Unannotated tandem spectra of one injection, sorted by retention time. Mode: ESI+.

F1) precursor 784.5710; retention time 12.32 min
m/z 784.571: 999
m/z 782.520: 293
m/z 678.472: 210
m/z 591.370: 193
m/z 421.260: 282
m/z 411.742: 196
m/z 404.234: 264
m/z 351.193: 210
m/z 336.138: 359
m/z 313.134: 267

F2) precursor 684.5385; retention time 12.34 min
m/z 577.371: 250
m/z 313.126: 319
m/z 295.117: 215
m/z 257.066: 108
m/z 239.054: 999
m/z 222.046: 117
m/z 221.045: 238
m/z 177.054: 153
m/z 149.059: 184
m/z 121.066: 126

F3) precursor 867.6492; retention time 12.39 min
m/z 867.641: 999
m/z 863.579: 475
m/z 762.613: 512
m/z 761.604: 450
m/z 450.318: 438
m/z 441.223: 542
m/z 436.233: 925
m/z 378.150: 475
m/z 362.159: 512
m/z 323.130: 475

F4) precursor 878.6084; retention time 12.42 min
m/z 878.611: 339
m/z 876.614: 999
m/z 875.594: 367
m/z 874.640: 659
m/z 873.627: 130
m/z 816.591: 221
m/z 684.487: 120
m/z 585.159: 113
m/z 244.166: 117
m/z 178.088: 129

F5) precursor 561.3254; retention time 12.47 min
m/z 561.322: 652
m/z 559.519: 446
m/z 559.376: 999
m/z 558.432: 172
m/z 516.334: 190
m/z 515.320: 215
m/z 478.230: 139
m/z 471.291: 130
m/z 470.321: 146
m/z 197.004: 157

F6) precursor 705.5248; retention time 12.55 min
m/z 705.528: 999
m/z 703.512: 486
m/z 702.546: 110
m/z 702.502: 132
m/z 702.425: 157
m/z 701.427: 126
m/z 643.491: 125
m/z 591.386: 122
m/z 335.255: 112
m/z 81.070: 112

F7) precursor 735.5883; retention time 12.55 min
m/z 735.588: 763
m/z 733.553: 787
m/z 733.493: 372
m/z 624.403: 420
m/z 521.399: 468
m/z 493.396: 376
m/z 460.291: 368
m/z 410.266: 408
m/z 409.268: 523
m/z 391.260: 999

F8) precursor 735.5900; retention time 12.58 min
m/z 735.582: 687
m/z 624.409: 267
m/z 578.466: 175
m/z 522.400: 568
m/z 521.395: 782
m/z 410.276: 193
m/z 409.270: 811
m/z 392.269: 392
m/z 391.258: 999
m/z 381.278: 180

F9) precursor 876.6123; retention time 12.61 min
m/z 876.620: 999
m/z 874.622: 322
m/z 874.119: 150
m/z 873.626: 614
m/z 872.619: 584
m/z 437.212: 150
m/z 362.153: 162
m/z 336.152: 155
m/z 323.106: 176
m/z 305.107: 228

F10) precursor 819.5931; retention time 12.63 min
m/z 819.595: 999
m/z 817.584: 333
m/z 816.615: 216
m/z 815.579: 203
m/z 815.509: 178
m/z 607.427: 200
m/z 602.381: 169
m/z 355.071: 172
m/z 216.920: 166
m/z 175.963: 191

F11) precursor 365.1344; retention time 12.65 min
m/z 363.331: 477
m/z 350.331: 522
m/z 315.715: 772
m/z 284.296: 647
m/z 184.886: 647
m/z 183.182: 738
m/z 162.995: 545
m/z 162.053: 999
m/z 158.974: 818
m/z 153.070: 568

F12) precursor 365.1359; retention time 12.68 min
m/z 363.241: 707
m/z 349.331: 676
m/z 193.044: 968
m/z 183.189: 922
m/z 181.090: 999
m/z 168.892: 676
m/z 162.045: 768
m/z 161.019: 738
m/z 102.057: 938
m/z 90.977: 692

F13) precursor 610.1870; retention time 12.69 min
m/z 418.997: 276
m/z 415.040: 220
m/z 374.078: 191
m/z 357.070: 302
m/z 356.072: 290
m/z 355.070: 999
m/z 299.064: 590
m/z 285.010: 360
m/z 239.098: 434
m/z 221.084: 347

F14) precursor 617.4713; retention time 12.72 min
m/z 617.468: 974
m/z 615.576: 218
m/z 615.453: 999
m/z 615.143: 303
m/z 558.478: 183
m/z 359.069: 218
m/z 356.060: 203
m/z 240.090: 193
m/z 199.124: 190
m/z 177.074: 173

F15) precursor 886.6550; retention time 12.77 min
m/z 886.659: 999
m/z 884.626: 530
m/z 631.285: 309
m/z 617.508: 314
m/z 377.191: 309
m/z 371.284: 309
m/z 344.862: 309
m/z 325.308: 299
m/z 311.247: 293
m/z 291.869: 340

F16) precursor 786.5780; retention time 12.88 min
m/z 786.581: 999
m/z 784.577: 363
m/z 718.490: 237
m/z 678.454: 266
m/z 673.456: 259
m/z 347.249: 266
m/z 279.085: 564
m/z 269.113: 241
m/z 203.137: 251
m/z 87.046: 251

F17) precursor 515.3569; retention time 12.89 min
m/z 515.355: 999
m/z 411.285: 165
m/z 392.928: 138
m/z 297.193: 138
m/z 257.267: 171
m/z 229.236: 129
m/z 225.146: 162
m/z 176.990: 131
m/z 157.085: 140
m/z 145.013: 129

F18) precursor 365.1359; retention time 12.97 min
m/z 365.132: 702
m/z 360.415: 999
m/z 350.103: 859
m/z 180.079: 609
m/z 175.012: 702
m/z 163.002: 905
m/z 152.014: 624
m/z 99.888: 656
m/z 85.082: 609
m/z 84.082: 921

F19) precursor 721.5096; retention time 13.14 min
m/z 719.550: 76
m/z 718.558: 164
m/z 686.435: 84
m/z 685.440: 999
m/z 607.402: 66
m/z 579.541: 64
m/z 578.527: 144
m/z 577.521: 186
m/z 551.331: 85
m/z 291.223: 57

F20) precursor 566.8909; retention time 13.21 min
m/z 559.299: 108
m/z 310.306: 114
m/z 294.932: 163
m/z 238.812: 131
m/z 227.957: 252
m/z 226.952: 999
m/z 162.055: 143
m/z 158.965: 848
m/z 101.075: 108
m/z 90.981: 212

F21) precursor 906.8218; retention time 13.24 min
m/z 663.461: 133
m/z 607.390: 154
m/z 430.914: 171
m/z 294.943: 123
m/z 247.167: 326
m/z 242.285: 999
m/z 226.953: 203
m/z 216.920: 142
m/z 135.005: 166
m/z 124.086: 119

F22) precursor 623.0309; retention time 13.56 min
m/z 623.028: 999
m/z 550.068: 363
m/z 541.824: 342
m/z 529.882: 363
m/z 524.105: 369
m/z 522.831: 411
m/z 505.987: 342
m/z 459.437: 331
m/z 420.872: 363
m/z 132.083: 337

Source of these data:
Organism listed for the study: Homo sapiens
Mass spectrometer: maXis
Preparation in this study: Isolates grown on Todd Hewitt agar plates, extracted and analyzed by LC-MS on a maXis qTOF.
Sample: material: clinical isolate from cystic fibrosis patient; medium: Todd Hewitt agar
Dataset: CF Strains Todd Hewitt Agar
Tags: Cystic fibrosis, bacterial isolates
